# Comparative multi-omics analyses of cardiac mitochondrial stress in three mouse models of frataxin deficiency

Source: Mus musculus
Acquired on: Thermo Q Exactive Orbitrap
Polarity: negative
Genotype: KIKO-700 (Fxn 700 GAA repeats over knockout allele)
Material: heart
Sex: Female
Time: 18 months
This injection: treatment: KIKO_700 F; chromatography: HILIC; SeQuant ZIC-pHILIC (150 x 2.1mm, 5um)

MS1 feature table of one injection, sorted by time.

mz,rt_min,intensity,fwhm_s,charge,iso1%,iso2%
258.038,12.00,1.2e5,11,-,-,-
518.069,12.00,1.1e5,15,-,-,-
268.983,12.00,7.8e4,18,-,-,-
366.965,12.00,6.4e4,13,-,-,-
334.007,12.00,5.7e4,16,-,-,-
328.995,12.00,4.5e4,16,-,-,-
170.946,12.00,4.3e4,13,-,-,-
459.031,12.00,4.0e4,13,-,-,-
268.937,12.00,3.1e4,13,-,-,-
234.002,12.00,2.8e4,18,-,-,-
272.930,12.00,1.8e4,8,-,-,-
71.014,12.02,1.0e5,35,-,-,-
506.020,12.02,5.3e4,13,-,-,-
351.006,12.02,2.8e4,8,-,-,-
85.757,12.02,2.6e4,10,-,-,-
430.052,12.02,2.3e4,9,-,-,-
118.005,12.02,2.2e4,48,-,-,-
317.027,12.02,1.9e4,5,-,-,-
252.997,12.02,1.9e4,15,-,-,-
371.019,12.02,1.8e4,14,-,-,-
125.044,12.02,1.8e4,16,-,-,-
191.035,12.02,1.7e4,22,-,-,-
271.931,12.04,7.7e4,15,-,-,-
538.978,12.04,7.2e4,10,-,-,-
709.029,12.04,6.7e4,10,-,-,-
390.044,12.04,6.1e4,13,-,-,-
573.039,12.04,6.0e4,9,-,-,-
211.001,12.04,5.7e4,15,-,-,-
423.007,12.04,3.9e4,15,-,-,-
303.048,12.04,3.8e4,9,-,-,-
261.001,12.04,3.6e4,11,-,-,-
310.994,12.04,3.1e4,10,-,-,-
164.994,12.04,2.9e4,66,-,-,-
217.119,12.04,2.2e4,9,-,-,-
326.988,12.04,2.1e4,13,-,-,-
137.940,12.04,1.5e4,20,-,-,-
300.049,12.06,8.5e4,25,-,-,-
475.062,12.06,5.2e4,9,-,-,-
595.021,12.06,5.2e4,11,-,-,-
227.202,12.06,2.8e4,47,-,-,-
174.031,12.06,2.6e4,13,-,-,-
254.013,12.06,2.2e4,6,-,-,-
767.032,12.06,2.0e4,8,-,-,-
89.003,12.06,1.8e4,9,-,-,-
678.033,12.06,1.7e4,9,-,-,-
127.076,12.06,1.6e4,10,-,-,-
92.034,12.06,1.4e4,8,-,-,-
150.001,12.08,4.0e4,16,-,-,-
281.031,12.08,2.3e4,10,-,-,-
268.974,12.08,2.2e4,14,-,-,-
177.048,12.08,2.2e4,14,-,-,-
122.976,12.08,2.2e4,25,-,-,-
119.039,12.08,1.9e4,24,-,-,-
109.008,12.08,1.9e4,25,-,-,-
185.057,12.08,1.6e4,19,-,-,-
97.041,12.08,1.3e4,15,-,-,-
114.936,12.10,6.7e4,187,-,-,-
415.041,12.10,6.0e4,14,-,-,-
182.013,12.10,5.9e4,18,-,-,-
171.019,12.10,4.7e4,14,-,-,-
730.077,12.10,3.9e4,10,-,-,-
752.059,12.10,2.8e4,11,-,-,-
354.026,12.10,2.1e4,10,-,-,-
229.023,12.10,1.3e4,8,-,-,-
222.015,12.13,4.2e4,29,-,-,-
404.059,12.13,3.2e4,6,-,-,-
175.038,12.13,2.9e4,11,-,-,-
228.028,12.13,1.9e4,12,-,-,-
383.015,12.13,1.6e4,10,-,-,-
448.113,12.15,5.1e4,16,-,-,-
171.041,12.15,3.9e4,17,-,-,-
130.014,12.15,2.0e4,21,-,-,-
172.098,12.15,1.5e4,12,-,-,-
232.046,12.15,1.3e4,15,-,-,-
127.999,12.17,8.2e4,8,-,-,-
554.055,12.17,5.3e4,8,-,-,-
250.973,12.17,3.4e4,19,-,-,-
576.037,12.17,3.1e4,5,-,-,-
149.988,12.17,2.6e4,26,-,-,-
368.036,12.17,2.4e4,6,-,-,-
311.015,12.17,2.3e4,19,-,-,-
152.071,12.17,1.5e4,8,-,-,-
404.024,12.19,4.0e4,10,-,-,-
580.046,12.19,2.4e4,8,-,-,-
440.047,12.19,2.2e4,6,-,-,-
127.034,12.19,1.7e4,24,-,-,-
337.055,12.19,1.4e4,9,-,-,-
332.075,12.21,3.3e4,10,-,-,-
495.100,12.21,2.9e4,10,-,-,-
192.990,12.21,2.4e4,33,-,-,-
351.047,12.21,2.3e4,9,-,-,-
366.067,12.23,6.5e4,9,-,-,-
128.040,12.23,3.4e4,14,-,-,-
384.078,12.23,2.7e4,9,-,-,-
593.077,12.23,2.2e4,8,-,-,-
97.029,12.23,2.0e4,59,-,-,-
211.025,12.23,1.9e4,9,-,-,-
373.029,12.23,1.5e4,8,-,-,-
273.038,12.23,1.4e4,9,-,-,-
150.001,12.25,3.4e4,10,-,-,-
177.048,12.25,1.9e4,12,-,-,-
191.028,12.25,1.8e4,14,-,-,-
114.030,12.25,1.7e4,26,-,-,-
127.999,12.28,9.3e4,8,-,-,-
421.064,12.28,9.1e4,9,-,-,-
120.981,12.28,5.3e4,13,-,-,-
391.032,12.28,2.7e4,18,-,-,-
443.046,12.28,2.5e4,9,-,-,-
533.066,12.28,1.9e4,10,-,-,-
160.061,12.28,1.7e4,28,-,-,-
112.047,12.28,1.6e4,15,-,-,-
144.045,12.28,1.5e4,37,-,-,-
165.040,12.30,1.2e5,19,-,-,-
210.033,12.30,7.3e4,19,-,-,-
515.055,12.30,3.6e4,12,-,-,-
454.063,12.30,2.6e4,6,-,-,-
325.014,12.30,2.6e4,12,-,-,-
534.064,12.30,1.9e4,8,-,-,-
201.051,12.30,1.6e4,10,-,-,-
613.139,12.32,1.3e5,14,1,23,-
448.004,12.32,5.2e4,12,-,-,-
637.058,12.32,5.2e4,9,-,-,-
387.117,12.32,4.9e4,17,-,-,-
294.083,12.32,4.4e4,12,-,-,-
277.057,12.32,2.5e4,12,-,-,-
314.013,12.32,2.5e4,9,-,-,-
169.098,12.32,1.7e4,29,-,-,-
127.076,12.32,1.7e4,12,-,-,-
112.988,12.32,1.6e4,10,-,-,-
189.040,12.32,1.4e4,15,-,-,-
168.991,12.34,5.2e4,14,-,-,-
203.067,12.34,2.7e4,21,-,-,-
508.011,12.34,2.5e4,9,-,-,-
188.035,12.34,1.5e4,24,-,-,-
200.056,12.34,1.4e4,10,-,-,-
136.015,12.34,1.4e4,9,-,-,-
409.043,12.36,7.4e4,17,-,-,-
136.892,12.36,2.4e4,21,-,-,-
327.114,12.36,1.8e4,31,-,-,-
132.982,12.36,1.7e4,17,-,-,-
140.072,12.36,1.5e4,8,-,-,-
97.041,12.36,1.4e4,9,-,-,-
196.025,12.36,1.3e4,9,-,-,-
85.029,12.38,1.3e5,23,-,-,-
127.999,12.38,8.5e4,9,-,-,-
435.054,12.38,7.3e4,12,-,-,-
316.034,12.38,6.8e4,18,-,-,-
361.018,12.38,6.1e4,12,-,-,-
174.992,12.38,5.2e4,84,-,-,-
379.028,12.38,4.0e4,9,-,-,-
325.030,12.38,2.8e4,12,-,-,-
130.998,12.38,2.7e4,19,-,-,-
194.906,12.38,2.1e4,18,-,-,-
137.003,12.38,2.1e4,24,-,-,-
193.035,12.38,2.1e4,14,-,-,-
273.023,12.38,2.0e4,12,-,-,-
299.006,12.38,1.7e4,6,-,-,-
171.030,12.38,1.6e4,14,-,-,-
181.050,12.38,1.6e4,14,-,-,-
197.045,12.38,1.5e4,11,-,-,-
181.013,12.38,1.4e4,29,-,-,-
106.041,12.38,1.4e4,19,-,-,-
186.041,12.40,5.5e4,12,-,-,-
628.055,12.40,5.3e4,8,-,-,-
83.014,12.40,4.6e4,19,-,-,-
453.065,12.40,4.6e4,12,-,-,-
115.076,12.40,4.4e4,417,-,-,-
557.076,12.40,4.3e4,5,-,-,-
774.068,12.40,3.6e4,6,-,-,-
261.016,12.40,2.6e4,10,-,-,-
112.012,12.40,2.5e4,31,-,-,-
290.945,12.40,2.0e4,10,-,-,-
223.020,12.40,1.8e4,15,-,-,-
228.944,12.40,1.5e4,8,-,-,-
152.072,12.40,1.5e4,8,-,-,-
191.046,12.40,1.3e4,13,-,-,-
369.021,12.43,1.4e5,8,-,-,-
154.014,12.43,7.0e4,358,-,-,-
539.066,12.43,6.4e4,5,-,-,-
591.074,12.43,2.3e4,6,-,-,-
133.041,12.43,1.9e4,17,-,-,-
208.054,12.43,1.8e4,13,-,-,-
148.023,12.43,1.4e4,13,-,-,-
439.049,12.45,9.1e4,6,-,-,-
290.034,12.45,3.9e4,9,-,-,-
89.027,12.45,3.9e4,15,-,-,-
587.081,12.45,2.5e4,5,-,-,-
153.055,12.45,1.9e4,15,-,-,-
190.051,12.45,1.8e4,32,-,-,-
113.989,12.45,1.7e4,36,-,-,-
112.056,12.45,1.6e4,9,-,-,-
207.014,12.47,1.3e5,15,-,-,-
695.085,12.47,9.6e4,11,-,-,-
427.053,12.47,6.0e4,15,-,-,-
466.998,12.47,5.1e4,5,-,-,-
116.983,12.47,4.9e4,38,-,-,-
459.031,12.47,4.4e4,6,-,-,-
231.027,12.47,3.6e4,11,-,-,-
519.053,12.47,3.3e4,10,-,-,-
401.026,12.47,2.9e4,5,-,-,-
195.041,12.47,1.9e4,18,-,-,-
485.101,12.49,1.0e5,14,-,-,-
245.012,12.49,7.6e4,8,-,-,-
662.951,12.49,5.4e4,7,-,-,-
252.018,12.49,4.1e4,8,-,-,-
117.039,12.49,3.8e4,110,-,-,-
117.004,12.49,3.7e4,4,-,-,-
266.967,12.49,3.5e4,5,-,-,-
577.058,12.49,3.4e4,8,-,-,-
231.016,12.49,1.8e4,11,-,-,-
341.004,12.51,1.1e5,8,-,-,-
322.000,12.51,1.0e5,7,-,-,-
117.033,12.51,7.3e4,6,-,-,-
366.960,12.51,6.3e4,10,-,-,-
100.040,12.51,4.3e4,376,-,-,-
139.003,12.51,3.8e4,7,-,-,-
96.960,12.51,3.1e4,5,-,-,-
190.966,12.51,3.0e4,87,-,-,-
167.997,12.51,2.3e4,6,-,-,-
342.989,12.51,2.2e4,12,-,-,-
402.995,12.53,1.1e5,6,-,-,-
424.965,12.53,8.6e4,14,-,-,-
640.970,12.53,7.1e4,7,-,-,-
236.957,12.53,6.3e4,9,-,-,-
96.945,12.53,6.2e4,9,-,-,-
189.051,12.53,5.8e4,15,-,-,-
132.048,12.53,4.2e4,52,-,-,-
199.022,12.53,4.1e4,6,-,-,-
154.975,12.53,3.8e4,7,-,-,-
202.072,12.53,2.9e4,20,-,-,-
334.955,12.53,2.3e4,7,-,-,-
298.069,12.55,1.3e5,14,-,-,-
203.103,12.55,1.0e5,14,-,-,-
138.980,12.55,9.0e4,13,-,-,-
523.998,12.55,7.3e4,11,-,-,-
237.988,12.55,7.2e4,9,-,-,-
236.978,12.55,6.4e4,16,-,-,-
157.087,12.55,5.8e4,420,-,-,-
444.032,12.55,5.7e4,39,-,-,-
242.047,12.55,5.1e4,13,-,-,-
738.946,12.55,4.5e4,9,-,-,-
245.006,12.55,4.4e4,18,-,-,-
151.061,12.55,3.9e4,91,-,-,-
353.051,12.55,3.6e4,11,-,-,-
396.046,12.55,3.5e4,5,-,-,-
448.911,12.55,2.9e4,9,-,-,-
158.925,12.57,1.3e5,6,-,-,-
195.018,12.57,8.1e4,6,-,-,-
165.067,12.57,3.5e4,57,-,-,-
496.862,12.57,3.5e4,16,-,-,-
326.110,12.59,1.4e5,249,-,-,-
398.886,12.59,8.5e4,16,-,-,-
403.555,12.59,3.7e4,7,-,-,-
199.170,12.59,3.5e4,62,-,-,-
889.296,12.59,2.9e4,9,-,-,-
80.963,12.59,2.4e4,10,-,-,-
175.946,12.59,1.5e4,13,-,-,-
73.233,12.59,1.4e4,14,-,-,-
134.943,12.61,1.4e5,15,-,-,-
782.806,12.61,8.0e4,11,-,-,-
140.976,12.61,4.5e4,9,-,-,-
392.904,12.61,4.3e4,19,-,-,-
840.306,12.61,4.1e4,8,-,-,-
420.021,12.61,4.0e4,10,-,-,-
184.985,12.61,3.7e4,6,-,-,-
187.001,12.61,3.5e4,6,-,-,-
236.902,12.61,2.8e4,9,-,-,-
117.026,12.63,1.2e5,14,-,-,-
176.928,12.63,8.5e4,13,-,-,-
127.004,12.63,7.8e4,394,-,-,-
176.944,12.63,7.8e4,10,-,-,-
135.031,12.63,7.3e4,11,-,-,-
100.012,12.63,6.5e4,15,-,-,-
170.046,12.63,6.4e4,422,-,-,-
322.044,12.63,6.4e4,16,-,-,-
96.975,12.63,5.9e4,10,-,-,-
163.040,12.63,4.6e4,301,-,-,-
168.030,12.63,4.5e4,354,-,-,-
96.980,12.63,3.9e4,9,-,-,-
238.981,12.63,3.6e4,30,-,-,-
102.028,12.63,3.5e4,74,-,-,-
190.026,12.63,2.7e4,190,-,-,-
308.057,12.63,2.4e4,10,-,-,-
152.996,12.65,1.2e5,93,-,-,-
112.040,12.65,1.0e5,421,-,-,-
87.020,12.65,7.3e4,423,-,-,-
194.873,12.65,5.8e4,11,-,-,-
117.010,12.65,5.1e4,16,-,-,-
171.020,12.65,3.5e4,49,-,-,-
234.098,12.65,3.1e4,54,-,-,-
196.061,12.65,3.0e4,57,-,-,-
116.043,12.65,2.7e4,5,-,-,-
902.763,12.65,2.3e4,9,-,-,-
791.319,12.68,5.0e4,8,-,-,-
534.803,12.68,4.5e4,27,-,-,-
880.782,12.68,4.4e4,11,-,-,-
194.931,12.68,4.4e4,15,-,-,-
117.008,12.68,4.2e4,15,-,-,-
117.038,12.68,4.0e4,31,-,-,-
273.038,12.68,3.0e4,11,-,-,-
160.061,12.68,2.8e4,19,-,-,-
191.035,12.68,2.2e4,18,-,-,-
140.035,12.70,1.2e5,388,-,-,-
139.051,12.70,4.2e4,378,-,-,-
178.014,12.70,4.2e4,422,-,-,-
180.030,12.70,3.6e4,300,-,-,-
128.040,12.70,3.3e4,32,-,-,-
117.055,12.72,8.7e4,13,-,-,-
706.812,12.72,5.4e4,23,-,-,-
171.102,12.72,5.0e4,421,-,-,-
96.975,12.72,2.9e4,23,-,-,-
144.038,12.72,2.0e4,59,-,-,-
72.009,12.72,2.0e4,34,-,-,-
261.038,12.74,8.6e4,14,-,-,-
96.995,12.74,5.7e4,9,-,-,-
221.984,12.74,5.4e4,12,-,-,-
624.800,12.74,4.2e4,21,-,-,-
804.788,12.74,3.7e4,12,-,-,-
182.009,12.74,2.3e4,97,-,-,-
130.061,12.74,2.0e4,17,-,-,-
157.025,12.74,1.7e4,14,-,-,-
106.041,12.74,1.5e4,6,-,-,-
359.015,12.76,4.6e4,14,-,-,-
436.827,12.76,4.0e4,15,-,-,-
125.047,12.76,1.9e4,122,-,-,-
98.036,12.76,1.9e4,10,-,-,-
112.987,12.76,1.6e4,23,-,-,-
608.836,12.78,8.4e4,27,-,-,-
414.858,12.78,4.4e4,29,-,-,-
526.823,12.78,3.3e4,18,-,-,-
338.988,12.78,2.5e4,26,-,-,-
680.787,12.78,1.9e4,12,-,-,-
172.098,12.78,1.9e4,308,-,-,-
172.025,12.78,1.9e4,18,-,-,-
176.046,12.78,1.8e4,290,-,-,-
191.046,12.78,1.7e4,10,-,-,-
153.056,12.78,1.7e4,31,-,-,-
181.091,12.78,1.7e4,34,-,-,-
289.115,12.80,3.9e4,14,-,-,-
128.040,12.80,3.1e4,18,-,-,-
632.780,12.80,2.7e4,26,-,-,-
574.935,12.80,2.1e4,10,-,-,-
177.048,12.80,1.9e4,6,-,-,-
432.856,12.80,1.9e4,17,-,-,-
119.039,12.80,1.9e4,17,-,-,-
294.872,12.80,1.5e4,10,-,-,-
137.940,12.83,6.4e4,21,-,-,-
192.023,12.83,3.2e4,21,-,-,-
104.043,12.83,2.1e4,295,-,-,-
192.991,12.83,1.9e4,23,-,-,-
164.994,12.83,1.7e4,22,-,-,-
156.001,12.83,1.6e4,39,-,-,-
115.023,12.83,1.6e4,33,-,-,-
193.050,12.83,1.4e4,13,-,-,-
116.983,12.85,4.1e4,27,-,-,-
454.976,12.85,3.9e4,19,-,-,-
116.934,12.85,2.9e4,245,-,-,-
304.991,12.85,2.8e4,17,-,-,-
117.075,12.85,2.1e4,161,-,-,-
119.976,12.85,2.0e4,14,-,-,-
125.044,12.85,1.8e4,286,-,-,-
185.045,12.85,1.5e4,30,-,-,-
197.895,12.87,8.6e4,22,-,-,-
160.025,12.87,2.4e4,17,-,-,-
198.893,12.87,2.2e4,17,-,-,-
428.846,12.87,2.2e4,26,-,-,-
476.958,12.87,2.1e4,20,-,-,-
161.010,12.87,1.7e4,25,-,-,-
122.976,12.87,1.6e4,25,-,-,-
181.050,12.87,1.6e4,14,-,-,-
249.062,12.87,1.5e4,13,-,-,-
97.041,12.87,1.5e4,17,-,-,-
744.760,12.87,1.5e4,13,-,-,-
532.842,12.89,1.1e5,27,-,-,-
137.986,12.89,5.1e4,22,-,-,-
728.794,12.89,3.9e4,20,-,-,-
250.003,12.89,3.1e4,12,-,-,-
159.965,12.89,2.6e4,37,-,-,-
826.770,12.89,2.4e4,10,-,-,-
222.008,12.89,2.0e4,24,-,-,-
83.014,12.89,1.6e4,17,-,-,-
387.010,12.91,8.2e4,13,-,-,-
412.870,12.91,4.8e4,30,-,-,-
194.900,12.91,4.1e4,22,-,-,-
170.997,12.91,3.4e4,21,-,-,-
128.030,12.91,2.9e4,24,-,-,-
155.010,12.91,2.2e4,26,-,-,-
276.937,12.91,1.9e4,16,-,-,-
114.002,12.91,1.9e4,21,-,-,-
289.033,12.94,1.3e5,14,-,-,-
629.134,12.94,4.6e4,12,-,-,-
150.001,12.94,3.2e4,5,-,-,-
149.988,12.94,2.2e4,17,-,-,-
110.001,12.94,1.7e4,13,-,-,-
205.025,12.94,1.4e4,14,-,-,-
171.030,12.94,1.4e4,14,-,-,-
434.864,12.96,1.1e5,30,-,-,-
178.884,12.96,4.4e4,21,-,-,-
236.902,12.96,2.2e4,17,-,-,-
296.895,12.96,1.9e4,22,-,-,-
